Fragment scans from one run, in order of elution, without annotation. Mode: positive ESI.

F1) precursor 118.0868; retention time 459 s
(118.0839, 100.0%);(82.0113, 14.6%)

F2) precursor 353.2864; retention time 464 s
(331.2981, 100.0%);(239.1105, 59.8%);(353.2833, 54.0%);(290.9188, 43.3%);(165.0975, 42.8%);(168.9875, 37.5%);(329.1998, 26.8%);(332.3146, 25.4%);(351.1768, 25.4%);(308.8934, 11.6%)

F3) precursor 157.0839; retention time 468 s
(157.0828, 100.0%);(130.1903, 5.8%)

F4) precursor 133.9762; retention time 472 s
(133.9791, 100.0%);(115.9686, 48.4%);(119.9519, 21.6%)

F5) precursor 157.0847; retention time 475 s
(157.0832, 100.0%);(90.9761, 20.2%)

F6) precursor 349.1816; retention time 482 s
(349.1833, 100.0%);(331.2995, 39.8%);(80.9496, 29.8%);(330.9801, 29.4%);(148.0072, 6.0%);(298.2346, 6.0%)

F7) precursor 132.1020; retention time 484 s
(132.0990, 100.0%);(86.0974, 96.2%);(87.1005, 63.8%);(111.0624, 60.6%);(120.0259, 18.8%)

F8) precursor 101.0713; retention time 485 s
(101.0717, 100.0%);(101.1086, 21.5%);(100.5069, 16.9%)

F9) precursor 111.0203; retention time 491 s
(98.9702, 100.0%)

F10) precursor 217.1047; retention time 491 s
(217.1073, 100.0%);(200.9309, 27.0%);(161.0962, 26.2%);(82.9431, 19.5%)

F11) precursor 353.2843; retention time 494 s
(331.3008, 100.0%);(349.3216, 49.1%);(353.2870, 40.9%);(315.1873, 24.1%);(295.0530, 20.0%);(286.9839, 18.2%);(308.7056, 8.6%);(116.1294, 8.2%);(240.9187, 6.4%)

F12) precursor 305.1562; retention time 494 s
(305.1590, 100.0%);(239.8793, 13.6%);(136.0692, 11.8%);(284.8127, 10.8%);(260.8732, 7.3%);(207.1224, 7.2%);(252.8533, 6.1%);(218.9357, 5.9%);(164.9054, 4.8%);(269.2081, 1.9%)

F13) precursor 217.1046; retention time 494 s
(217.1035, 100.0%);(200.9330, 22.9%);(176.0799, 12.7%);(174.0522, 12.5%);(112.1332, 3.0%)

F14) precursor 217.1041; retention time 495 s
(217.1010, 100.0%);(200.9280, 11.0%);(131.0968, 1.9%)

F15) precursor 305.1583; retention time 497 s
(305.1577, 100.0%);(80.9490, 8.9%);(267.8448, 8.3%);(303.1372, 7.6%);(263.8946, 5.3%);(264.3056, 2.1%)

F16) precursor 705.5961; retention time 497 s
(705.5966, 100.0%);(703.2104, 16.4%);(640.6697, 11.8%);(315.1877, 9.3%);(415.3316, 8.9%);(569.3914, 8.3%);(311.2949, 7.6%);(309.2833, 6.6%);(509.3139, 6.4%);(248.2363, 6.2%)
(703.5954, 5.7%);(287.0363, 5.0%);(501.6514, 4.0%);(607.7712, 3.3%);(431.6678, 3.1%);(656.3540, 2.8%);(678.0538, 2.7%);(356.0003, 2.2%);(263.3326, 2.0%);(270.2204, 2.0%)

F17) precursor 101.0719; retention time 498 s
(101.0707, 100.0%);(93.5688, 5.1%)

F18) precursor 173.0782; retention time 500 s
(173.0804, 100.0%);(168.0176, 5.2%)

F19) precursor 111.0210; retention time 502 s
(79.0159, 100.0%)

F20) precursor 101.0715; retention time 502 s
(101.0686, 100.0%);(88.0249, 19.6%)

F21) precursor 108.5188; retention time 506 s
(108.5157, 100.0%);(99.5162, 55.2%)

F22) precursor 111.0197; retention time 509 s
(111.0887, 100.0%);(110.0685, 60.5%);(111.0526, 45.6%);(111.0642, 29.2%)

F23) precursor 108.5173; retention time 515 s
(97.6809, 100.0%)

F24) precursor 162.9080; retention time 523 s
(163.0971, 100.0%);(162.1019, 40.2%);(162.9051, 34.1%);(163.0428, 21.4%);(162.9294, 21.1%)

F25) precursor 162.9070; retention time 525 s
(162.9059, 100.0%);(163.1233, 28.2%);(163.0116, 9.6%)

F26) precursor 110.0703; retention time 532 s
(110.0734, 100.0%);(109.0741, 75.6%);(110.1014, 30.3%)

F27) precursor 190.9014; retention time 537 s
(150.0588, 100.0%);(151.0954, 99.0%);(167.9495, 64.9%);(90.0542, 18.6%);(177.0066, 18.6%)

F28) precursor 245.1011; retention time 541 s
(245.1006, 100.0%);(243.2508, 25.7%);(175.9659, 22.1%);(123.8775, 5.7%);(229.1309, 5.7%)

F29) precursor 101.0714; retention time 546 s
(101.0714, 100.0%);(100.0750, 19.7%)

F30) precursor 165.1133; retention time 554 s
(165.1136, 100.0%);(124.0852, 33.1%)

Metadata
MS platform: maXis
Run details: method: C18 reverse phase, ESI positive, maXis; run type: blank
Study: Shiseido skin samples
